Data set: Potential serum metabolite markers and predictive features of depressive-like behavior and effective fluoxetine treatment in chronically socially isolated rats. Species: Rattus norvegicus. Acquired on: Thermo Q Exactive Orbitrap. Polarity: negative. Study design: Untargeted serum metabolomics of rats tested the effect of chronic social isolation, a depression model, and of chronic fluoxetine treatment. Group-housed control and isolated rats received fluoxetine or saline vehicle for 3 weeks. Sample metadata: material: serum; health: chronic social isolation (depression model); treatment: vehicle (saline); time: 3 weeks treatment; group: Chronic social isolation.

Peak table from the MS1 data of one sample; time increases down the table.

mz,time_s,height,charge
138.0320,368,3.2e4,-
456.0412,368,2.7e4,-
360.1276,368,2.7e4,-
364.0521,368,2.0e4,-
335.1343,368,2.0e4,-
124.0417,368,1.9e4,-
382.1717,368,1.9e4,-
158.0104,368,1.8e4,-
442.1930,368,1.8e4,-
389.1612,368,1.8e4,-
410.1652,368,1.6e4,-
165.0314,368,1.2e4,-
472.2035,368,1.2e4,-
426.1614,368,1.1e4,-
254.1642,368,1.1e4,-
254.0387,368,1.0e4,-
420.1680,368,1.0e4,-
163.0159,368,7.2e3,-
286.0026,371,1.7e5,-
246.9919,371,1.4e5,-
288.1088,371,4.0e4,-
723.4968,371,2.1e4,1
260.1251,371,1.8e4,-
420.1486,371,1.0e4,-
250.0641,375,1.1e5,-
268.0496,375,4.2e4,-
221.0671,375,1.9e4,-
379.1610,375,1.8e4,-
89.0377,375,1.3e4,-
129.0571,378,2.7e5,-
153.0205,378,1.2e5,-
109.0308,378,1.0e5,-
642.2619,378,6.8e4,-
371.0956,378,5.1e4,-
173.0827,378,4.5e4,-
695.4661,378,1.9e4,-
447.1313,378,1.6e4,-
247.0028,378,1.6e4,-
204.0409,378,1.5e4,-
321.1187,378,1.3e4,-
270.0467,378,1.1e4,-
244.9680,378,1.0e4,-
201.0388,378,1.0e4,-
126.0322,378,9.5e3,-
122.8996,378,8.7e3,-
346.1077,381,1.0e5,-
278.0702,381,8.9e4,-
186.0463,381,6.7e4,-
242.0521,381,6.3e4,-
738.5085,381,4.2e4,-
188.0460,381,1.7e4,-
191.0569,381,1.7e4,-
697.4797,381,1.2e4,-
279.1085,381,1.1e4,-
285.0825,381,1.1e4,-
348.1123,381,1.1e4,-
482.1339,385,5.8e4,-
248.9218,385,2.8e4,-
229.0831,385,2.2e4,-
742.5393,385,1.8e4,-
191.9946,385,8.8e3,-
129.0570,388,3.1e5,-
313.0929,388,2.1e5,-
197.8086,388,1.9e5,-
195.8115,388,1.4e5,-
71.0139,388,1.2e5,-
199.8056,388,9.0e4,-
212.0417,388,7.9e4,-
379.0127,388,6.7e4,-
89.0480,388,6.5e4,-
247.0632,388,5.5e4,-
363.1118,388,4.4e4,-
671.4660,388,3.5e4,1
173.0464,388,1.9e4,-
714.5081,388,1.9e4,-
122.0010,388,1.7e4,-
699.4972,388,1.7e4,-
146.9842,388,1.3e4,-
86.0002,391,3.2e5,-
236.0487,391,2.9e5,1
480.1145,391,2.3e5,1
126.9372,391,2.1e5,-
74.0249,391,7.7e4,-
185.0230,391,6.2e4,-
135.0311,391,3.3e4,-
180.8795,391,2.7e4,-
257.8194,391,1.9e4,-
263.0579,391,1.8e4,-
267.0713,391,1.6e4,-
121.0056,391,1.4e4,-
203.0569,391,1.4e4,-
229.9526,391,1.4e4,-
155.9530,391,1.3e4,-
115.0162,391,1.2e4,-
112.0166,391,8.5e3,-
147.0311,394,3.4e5,-
453.0957,394,1.8e5,-
122.9771,394,9.5e4,-
228.0103,394,9.2e4,2
349.0023,394,8.2e4,-
89.0473,394,8.1e4,-
710.2672,394,7.5e4,-
203.0681,394,7.1e4,-
89.0020,394,7.0e4,-
337.0390,394,6.4e4,-
246.0077,394,6.3e4,-
433.1138,394,6.0e4,-
279.6140,394,5.5e4,-
173.0576,394,4.1e4,-
280.6220,394,3.8e4,-
210.0449,394,3.1e4,-
247.0281,394,3.1e4,-
291.1084,394,2.7e4,-
502.0961,394,2.6e4,-
221.9033,394,1.6e4,-
219.0514,394,1.5e4,-
138.9719,394,1.3e4,-
99.0461,394,1.2e4,-
152.9873,394,1.1e4,-
129.0401,394,1.1e4,-
134.9770,394,1.0e4,-
163.0623,398,2.6e5,-
173.9983,398,2.3e5,-
512.2682,398,2.1e5,1
116.9299,398,1.9e5,-
164.0588,398,1.8e5,-
221.9738,398,1.5e5,-
269.0878,398,1.3e5,-
214.9744,398,1.2e5,-
356.0987,398,1.2e5,-
376.6430,398,9.8e4,-
428.9591,398,8.7e4,-
160.8979,398,5.7e4,-
265.1478,398,5.4e4,-
251.0773,398,5.2e4,-
456.2086,398,5.1e4,-
89.0342,398,5.1e4,-
110.9771,398,4.7e4,-
115.0050,398,4.6e4,-
287.0442,398,4.4e4,-
268.0375,398,4.1e4,-
324.9653,398,3.8e4,-
102.9580,398,3.8e4,-
63.9925,398,3.7e4,-
260.0823,398,3.4e4,-
264.0547,398,3.2e4,-
326.9625,398,3.1e4,-
309.1739,398,3.1e4,-
318.0046,398,2.5e4,-
136.9925,398,2.5e4,-
200.0572,398,2.4e4,-
391.0883,398,2.4e4,-
117.9301,398,2.2e4,-
126.9063,398,2.1e4,-
173.0075,398,2.0e4,-
94.9257,398,1.9e4,-
143.0724,398,1.8e4,-
313.1140,398,1.8e4,-
310.0965,398,1.8e4,-
202.0728,398,1.7e4,-
94.9816,398,1.7e4,-
144.9605,398,1.7e4,-
276.0773,398,1.7e4,-
165.0203,398,1.6e4,-
133.9930,398,1.6e4,-
137.9877,398,1.4e4,-
114.9354,398,1.3e4,-
116.0729,398,1.3e4,-
170.9979,398,1.0e4,-
98.0257,398,9.3e3,-
140.0001,398,9.1e3,-
112.9870,401,3.5e5,1
215.0334,401,2.3e5,1
132.8691,401,1.7e5,-
261.0786,401,1.7e5,-
75.0090,401,1.7e5,-
222.0810,401,1.5e5,-
160.8430,401,1.3e5,-
229.0486,401,1.2e5,-
162.8401,401,1.1e5,-
164.0398,401,1.1e5,-
168.9822,401,1.0e5,-
425.1470,401,9.7e4,-
168.0345,401,6.8e4,-
277.0734,401,6.1e4,-
157.0126,401,5.9e4,-
300.0394,401,5.0e4,-
790.5401,401,4.8e4,1
283.1034,401,4.7e4,-
119.9482,401,4.5e4,-
89.0153,401,4.1e4,-
192.0345,401,3.7e4,-
197.0132,401,3.7e4,-
164.8370,401,3.6e4,-
281.0847,401,3.6e4,-
92.9286,401,3.2e4,-
263.0231,401,3.2e4,-
163.9093,401,3.1e4,-
231.0455,401,3.1e4,-
88.0046,401,3.0e4,-
